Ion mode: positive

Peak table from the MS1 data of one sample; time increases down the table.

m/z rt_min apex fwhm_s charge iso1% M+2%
186.974 16.13 2.8e1 9 - - -
466.406 16.13 1.4e1 5 - - -
582.559 16.14 6.8e1 6 - - -
632.566 16.14 6.7e1 35 - - -
605.534 16.14 4.6e1 5 - - -
441.282 16.14 3.8e1 6 - - -
702.637 16.14 3.0e1 13 - - -
608.563 16.15 7.6e1 17 - - -
512.483 16.15 4.6e1 10 - - -
623.579 16.15 2.4e1 4 - - -
112.521 16.15 2.1e1 2 - - -
182.189 16.15 2.1e1 8 - - -
636.595 16.16 6.3e1 25 - - -
624.591 16.16 5.6e1 5 - - -
607.561 16.16 4.5e1 8 - - -
660.590 16.16 4.5e1 4 - - -
435.267 16.16 3.1e1 3 - - -
665.614 16.16 2.9e1 9 - - -
484.463 16.16 1.7e1 5 - - -
584.843 16.16 1.6e1 4 - - -
158.965 16.16 1.6e1 5 - - -
657.546 16.16 1.5e1 4 - - -
478.414 16.16 1.3e1 4 - - -
536.487 16.17 6.4e1 8 - - -
648.601 16.17 6.0e1 9 - - -
143.960 16.17 4.2e1 6 - - -
311.305 16.17 3.3e1 4 - - -
113.019 16.17 1.7e1 11 - - -
554.524 16.18 6.8e1 8 - - -
618.552 16.18 6.7e1 18 - - -
600.381 16.18 5.8e1 7 - - -
562.491 16.18 5.6e1 8 - - -
526.503 16.18 5.0e1 11 - - -
633.564 16.18 3.7e1 6 - - -
549.473 16.18 2.8e1 4 - - -
654.536 16.18 1.9e1 5 - - -
634.360 16.18 1.3e1 5 - - -
339.339 16.18 1.3e1 3 - - -
600.372 16.19 6.7e1 5 1 60 -
596.569 16.19 6.3e1 17 - - -
290.200 16.19 5.9e1 4 - - -
536.477 16.19 5.8e1 17 - - -
139.993 16.19 5.0e1 13 - - -
658.570 16.19 4.1e1 4 - - -
421.305 16.19 1.3e1 5 - - -
620.568 16.19 7.5e1 10 - - -
540.509 16.19 5.7e1 5 - - -
633.388 16.19 3.0e1 7 - - -
692.646 16.19 2.9e1 6 - - -
226.953 16.19 2.3e1 4 - - -
573.477 16.19 1.9e1 6 - - -
592.536 16.20 7.3e1 3 - - -
610.586 16.20 5.5e1 7 - - -
630.554 16.20 5.2e1 8 - - -
562.326 16.20 4.1e1 4 2 44 -
520.451 16.20 4.1e1 15 - - -
698.607 16.20 2.5e1 4 - - -
712.614 16.20 2.4e1 6 - - -
243.881 16.20 1.8e1 8 - - -
576.506 16.21 6.5e1 13 - - -
595.552 16.21 4.5e1 9 - - -
647.580 16.21 4.2e1 6 - - -
413.240 16.21 3.9e1 5 - - -
637.598 16.21 2.7e1 5 - - -
141.962 16.21 2.6e1 11 - - -
186.986 16.21 2.4e1 5 - - -
265.955 16.21 2.1e1 5 - - -
616.540 16.22 6.1e1 10 - - -
600.517 16.22 4.0e1 5 - - -
537.487 16.22 3.4e1 8 - - -
653.641 16.22 2.4e1 5 - - -
651.617 16.22 2.2e1 5 - - -
590.519 16.23 6.3e1 5 - - -
622.581 16.23 6.0e1 5 - - -
660.603 16.23 5.3e1 11 - - -
638.603 16.23 4.9e1 5 - - -
565.522 16.23 3.7e1 4 - - -
621.564 16.23 3.4e1 3 - - -
539.499 16.23 3.3e1 14 - - -
556.543 16.23 2.4e1 5 - - -
482.432 16.23 1.8e1 7 - - -
145.957 16.23 1.7e1 5 - - -
608.571 16.24 7.7e1 12 - - -
144.984 16.24 6.5e1 22 - - -
582.550 16.24 5.9e1 4 - - -
540.317 16.24 4.5e1 3 - - -
742.636 16.24 1.4e1 5 - - -
500.484 16.24 1.3e1 6 - - -
646.576 16.24 6.0e1 10 - - -
619.558 16.24 4.0e1 12 - - -
265.951 16.24 2.5e1 3 - - -
136.024 16.24 1.7e1 13 - - -
636.601 16.25 6.0e1 6 - - -
634.105 16.25 5.7e1 3 - - -
184.983 16.25 4.0e1 9 - - -
553.504 16.25 3.1e1 5 - - -
102.132 16.25 1.9e1 7 - - -
688.614 16.26 4.2e1 4 - - -
690.634 16.26 4.1e1 3 - - -
649.585 16.26 4.0e1 14 - - -
674.598 16.26 3.9e1 4 - - -
338.327 16.26 3.3e1 9 - - -
677.622 16.26 2.8e1 5 - - -
730.645 16.26 2.0e1 4 - - -
620.561 16.27 7.8e1 6 - - -
672.589 16.27 3.6e1 16 - - -
700.626 16.27 3.4e1 12 1 47 -
686.610 16.27 2.9e1 5 1 62 -
427.282 16.27 2.2e1 3 - - -
484.445 16.27 2.1e1 7 - - -
111.525 16.27 1.7e1 5 - - -
515.819 16.27 1.4e1 3 - - -
634.584 16.28 7.3e1 18 - - -
510.470 16.28 4.3e1 14 - - -
647.593 16.28 3.2e1 6 - - -
656.574 16.28 3.1e1 3 - - -
549.483 16.28 2.7e1 7 - - -
518.801 16.28 1.9e1 5 - - -
223.983 16.28 1.6e1 6 - - -
658.579 16.29 4.4e1 8 - - -
704.655 16.29 4.0e1 11 - - -
553.523 16.29 3.6e1 5 - - -
600.507 16.29 3.3e1 4 - - -
215.125 16.29 2.5e1 4 - - -
592.539 16.30 7.1e1 3 - - -
562.496 16.30 5.3e1 18 - - -
591.512 16.30 4.8e1 4 - - -
548.475 16.30 4.1e1 3 - - -
640.555 16.30 3.6e1 3 - - -
146.983 16.30 3.6e1 12 - - -
563.492 16.30 3.3e1 5 - - -
556.558 16.30 1.9e1 3 - - -
507.440 16.30 1.3e1 4 - - -
566.520 16.30 6.7e1 5 - - -
650.611 16.30 6.1e1 10 - - -
648.593 16.30 5.5e1 4 - - -
496.298 16.30 3.5e1 3 - - -
143.963 16.30 3.4e1 14 - - -
597.584 16.30 2.3e1 4 - - -
612.622 16.30 1.6e1 4 - - -
576.511 16.31 6.3e1 16 - - -
574.490 16.31 4.5e1 12 - - -
551.497 16.31 3.5e1 7 - - -
628.540 16.31 3.2e1 6 - - -
532.452 16.31 2.4e1 5 - - -
103.962 16.31 2.1e1 11 - - -
554.523 16.32 6.7e1 15 - - -
538.491 16.32 5.5e1 7 - - -
607.553 16.32 4.8e1 17 - - -
579.519 16.32 4.3e1 14 - - -
413.251 16.32 3.5e1 4 - - -
716.670 16.32 2.5e1 4 - - -
615.529 16.32 2.2e1 3 - - -
604.537 16.33 7.3e1 11 1 58 -
634.577 16.33 6.1e1 4 - - -
617.539 16.33 3.5e1 6 - - -
226.951 16.33 3.0e1 5 - - -
508.448 16.33 2.8e1 4 - - -
665.622 16.33 2.2e1 4 - - -
937.507 16.33 2.0e1 13 - - -
603.531 16.34 4.7e1 11 - - -
660.602 16.34 4.2e1 5 - - -
652.629 16.34 4.0e1 5 - - -
102.096 16.34 1.9e1 4 - - -
559.347 16.34 1.6e1 6 - - -
674.602 16.35 4.7e1 3 - - -
603.520 16.35 4.1e1 13 - - -
702.635 16.35 3.0e1 4 - - -
545.445 16.35 1.7e1 4 - - -
113.019 16.35 1.3e1 9 - - -
636.594 16.35 6.7e1 17 - - -
881.549 16.35 5.2e1 5 - - -
522.465 16.35 4.2e1 30 - - -
678.630 16.35 4.0e1 5 - - -
609.580 16.35 4.0e1 6 - - -
526.492 16.35 3.3e1 8 - - -
571.456 16.35 2.1e1 5 - - -
525.484 16.36 3.3e1 2 - - -
882.529 16.36 2.6e1 5 - - -
397.274 16.36 1.8e1 6 - - -
582.556 16.37 5.8e1 8 - - -
632.557 16.37 5.5e1 7 - - -
698.607 16.37 2.5e1 8 - - -
643.544 16.37 2.0e1 6 - - -
482.435 16.37 1.8e1 5 - - -
140.996 16.37 1.8e1 8 - - -
937.523 16.37 1.6e1 7 - - -
644.570 16.38 4.4e1 6 - - -
506.453 16.38 2.2e1 4 - - -
552.508 16.39 7.0e1 8 - - -
648.593 16.39 6.6e1 6 - - -
837.531 16.39 6.5e1 5 1 55 -
610.580 16.39 5.3e1 4 - - -
574.498 16.39 4.0e1 10 - - -
544.445 16.39 1.8e1 8 - - -
217.103 16.39 1.6e1 7 - - -
550.499 16.40 6.2e1 12 - - -
646.580 16.40 6.1e1 9 - - -
441.283 16.40 4.1e1 5 - - -
656.573 16.40 3.4e1 6 - - -
512.488 16.40 3.3e1 6 1 43 -
563.491 16.40 2.4e1 4 - - -
494.425 16.40 1.5e1 6 - - -
223.986 16.40 1.4e1 5 - - -
566.525 16.41 7.6e1 9 - - -
605.540 16.41 3.7e1 2 - - -
546.466 16.41 2.9e1 8 - - -
129.992 16.41 2.1e1 12 - - -
570.438 16.41 2.1e1 6 - - -
524.477 16.41 5.1e1 5 - - -
638.610 16.41 4.4e1 4 - - -
540.514 16.41 4.1e1 8 - - -
229.134 16.41 3.3e1 5 - - -
569.556 16.41 2.9e1 6 - - -
498.473 16.41 2.5e1 3 - - -
659.581 16.41 2.2e1 5 - - -
625.156 16.42 7.3e1 9 1 63 -
638.170 16.42 5.8e1 7 - - -
660.591 16.42 4.7e1 6 - - -
588.497 16.42 4.5e1 5 - - -
717.644 16.42 1.3e1 5 - - -
615.104 16.43 6.9e1 13 1 58 44
568.543 16.43 6.7e1 19 - - -
793.500 16.43 6.3e1 4 1 48 -
639.171 16.43 4.6e1 7 - - -
589.511 16.43 2.8e1 5 - - -
629.529 16.43 2.4e1 9 - - -
559.459 16.43 2.2e1 3 - - -
103.959 16.43 2.1e1 4 - - -
730.666 16.43 2.0e1 9 - - -
618.088 16.43 1.6e1 5 - - -
631.064 16.43 1.5e1 4 - - -
687.612 16.43 1.4e1 5 - - -
652.604 16.44 4.6e1 6 - - -
583.550 16.44 3.3e1 3 - - -
551.494 16.44 3.2e1 15 - - -
612.588 16.44 3.1e1 5 - - -
663.617 16.44 2.6e1 4 - - -
714.620 16.44 2.1e1 5 2 69 -
102.131 16.44 2.0e1 4 - - -
712.626 16.44 1.8e1 3 - - -
585.456 16.44 1.8e1 6 - - -
399.296 16.44 1.3e1 4 - - -
692.666 16.45 4.5e1 4 - - -
639.622 16.45 3.2e1 7 - - -
139.988 16.45 2.7e1 3 - - -
525.492 16.45 1.9e1 4 - - -
660.598 16.46 5.1e1 18 - - -
744.527 16.46 3.9e1 4 - - -
570.556 16.46 2.7e1 6 - - -
600.498 16.46 2.6e1 3 - - -
129.995 16.46 2.3e1 4 - - -
634.582 16.46 7.2e1 7 - - -
550.490 16.46 6.2e1 12 - - -
662.602 16.46 4.9e1 5 - - -
560.478 16.46 3.6e1 21 - - -
625.592 16.46 2.7e1 6 - - -
555.522 16.46 2.6e1 6 - - -
657.569 16.46 2.3e1 4 - - -
558.457 16.46 1.8e1 2 - - -
596.556 16.47 6.0e1 5 - - -
603.519 16.47 3.5e1 6 - - -
808.487 16.47 2.1e1 3 - - -
518.430 16.47 1.5e1 6 - - -
582.541 16.48 6.2e1 4 - - -
538.498 16.48 6.0e1 7 - - -
609.578 16.48 4.2e1 5 - - -
565.503 16.48 4.1e1 3 - - -
557.444 16.48 1.3e1 6 - - -
705.456 16.49 6.8e1 4 - - -
524.485 16.49 4.9e1 4 - - -
633.558 16.49 3.4e1 7 - - -
441.284 16.49 3.3e1 6 - - -
631.071 16.49 1.4e1 5 - - -
509.450 16.49 1.4e1 3 - - -
644.577 16.50 4.1e1 6 - - -
688.621 16.50 3.3e1 7 - - -
815.453 16.50 1.8e1 5 - - -
671.585 16.50 1.3e1 4 - - -
578.527 16.51 7.2e1 4 - - -
144.988 16.51 5.7e1 4 - - -
678.631 16.51 3.9e1 3 - - -
565.515 16.51 3.6e1 4 - - -
226.950 16.51 3.2e1 6 - - -
563.482 16.51 2.9e1 10 - - -
597.579 16.51 2.8e1 8 - - -
250.177 16.51 1.5e1 5 - - -
661.440 16.52 6.3e1 5 - - -
648.595 16.52 5.7e1 8 - - -
265.958 16.52 4.6e1 10 - - -
656.492 16.52 4.3e1 4 - - -
229.134 16.52 3.0e1 5 - - -
628.530 16.52 2.9e1 9 - - -
582.553 16.52 5.4e1 5 - - -
338.327 16.52 2.9e1 4 - - -
182.188 16.52 2.8e1 6 - - -
215.124 16.52 2.6e1 4 - - -
535.467 16.52 2.2e1 11 - - -
667.641 16.52 1.7e1 3 - - -
611.462 16.52 1.4e1 4 - - -
650.609 16.53 6.0e1 6 - - -
593.536 16.53 4.3e1 11 - - -
614.507 16.53 3.1e1 3 - - -
589.509 16.53 2.8e1 4 - - -
645.563 16.53 2.7e1 10 - - -
549.480 16.53 2.7e1 9 - - -
523.472 16.53 2.0e1 2 - - -
622.583 16.54 7.3e1 7 - - -
674.605 16.54 4.5e1 13 - - -
273.156 16.54 3.7e1 9 - - -
649.603 16.54 3.4e1 10 - - -
617.542 16.54 2.3e1 5 - - -
304.966 16.54 1.9e1 6 - - -
136.026 16.54 1.5e1 9 - - -
243.879 16.54 1.3e1 7 - - -
577.506 16.55 3.9e1 4 - - -
510.463 16.55 2.5e1 5 - - -
537.489 16.56 2.5e1 5 - - -
143.966 16.56 1.9e1 2 - - -
720.678 16.56 1.9e1 5 - - -
552.516 16.57 6.1e1 4 - - -
547.456 16.57 2.4e1 6 - - -
636.599 16.57 5.8e1 5 - - -
554.520 16.57 4.8e1 5 - - -
646.573 16.57 4.7e1 6 - - -
673.601 16.57 2.4e1 6 - - -
532.443 16.57 2.0e1 6 - - -
556.540 16.57 1.9e1 4 - - -
728.663 16.57 1.6e1 5 - - -
538.490 16.58 4.8e1 3 - - -
692.644 16.58 3.0e1 7 - - -
578.521 16.59 6.5e1 10 - - -
576.505 16.59 6.0e1 18 - - -
596.565 16.59 5.2e1 2 - - -
588.504 16.59 4.2e1 5 - - -
678.630 16.59 4.1e1 6 - - -
146.981 16.59 3.3e1 13 - - -
594.559 16.60 7.3e1 8 - - -
650.600 16.60 5.4e1 7 - - -
144.987 16.60 5.3e1 7 - - -
638.613 16.60 4.4e1 4 - - -
621.403 16.60 4.3e1 5 - - -
526.487 16.60 3.4e1 3 - - -
250.172 16.60 1.5e1 3 - - -
265.957 16.61 5.3e1 8 - - -
607.548 16.61 4.3e1 7 - - -
226.945 16.61 3.9e1 8 - - -
570.425 16.61 2.1e1 3 - - -
528.506 16.61 2.0e1 6 - - -
441.309 16.62 5.0e1 4 - - -
618.555 16.63 6.8e1 4 - - -
552.506 16.63 6.4e1 7 - - -
538.498 16.63 5.1e1 8 - - -
616.541 16.63 3.8e1 6 - - -
574.500 16.63 3.2e1 5 - - -
508.444 16.63 2.8e1 3 - - -
611.591 16.63 2.6e1 11 - - -
585.461 16.63 2.0e1 5 - - -
362.911 16.63 1.7e1 7 - - -
471.311 16.63 1.6e1 4 - - -
644.571 16.63 3.8e1 7 - - -
672.593 16.63 3.7e1 13 - - -
566.520 16.64 7.1e1 8 - - -
534.467 16.64 3.7e1 9 - - -
493.420 16.64 1.5e1 6 - - -
436.319 16.65 4.5e1 3 - - -
635.587 16.65 3.0e1 5 - - -
102.134 16.65 2.4e1 15 - - -
496.452 16.65 2.2e1 7 - - -
150.031 16.65 1.4e1 4 - - -
103.966 16.65 1.3e1 6 - - -
273.157 16.66 4.1e1 11 - - -
704.665 16.66 1.9e1 6 - - -
186.145 16.66 1.8e1 6 - - -
443.309 16.66 1.6e1 5 - - -
664.623 16.67 4.5e1 5 - - -
602.516 16.67 4.3e1 4 - - -
563.477 16.67 3.3e1 4 - - -
637.600 16.67 2.5e1 5 - - -
521.445 16.67 1.9e1 9 - - -
783.521 16.68 5.6e1 2 - - -
593.549 16.68 4.3e1 4 - - -
182.188 16.68 2.8e1 6 - - -
523.464 16.68 2.2e1 7 - - -
492.419 16.68 1.7e1 5 - - -
371.294 16.68 4.5e1 3 - - -
674.618 16.68 4.3e1 7 - - -
229.136 16.68 3.1e1 8 - - -
583.551 16.68 2.5e1 4 - - -
570.555 16.68 2.3e1 7 - - -
716.644 16.68 2.3e1 4 - - -
506.424 16.68 1.3e1 5 - - -
643.547 16.69 2.3e1 4 - - -
610.128 16.69 2.2e1 3 - - -
626.605 16.69 2.2e1 5 - - -
551.486 16.70 2.9e1 4 - - -
700.614 16.70 2.6e1 9 - - -
718.655 16.70 2.3e1 5 - - -
226.949 16.71 4.9e1 14 - - -
644.560 16.71 4.7e1 6 - - -
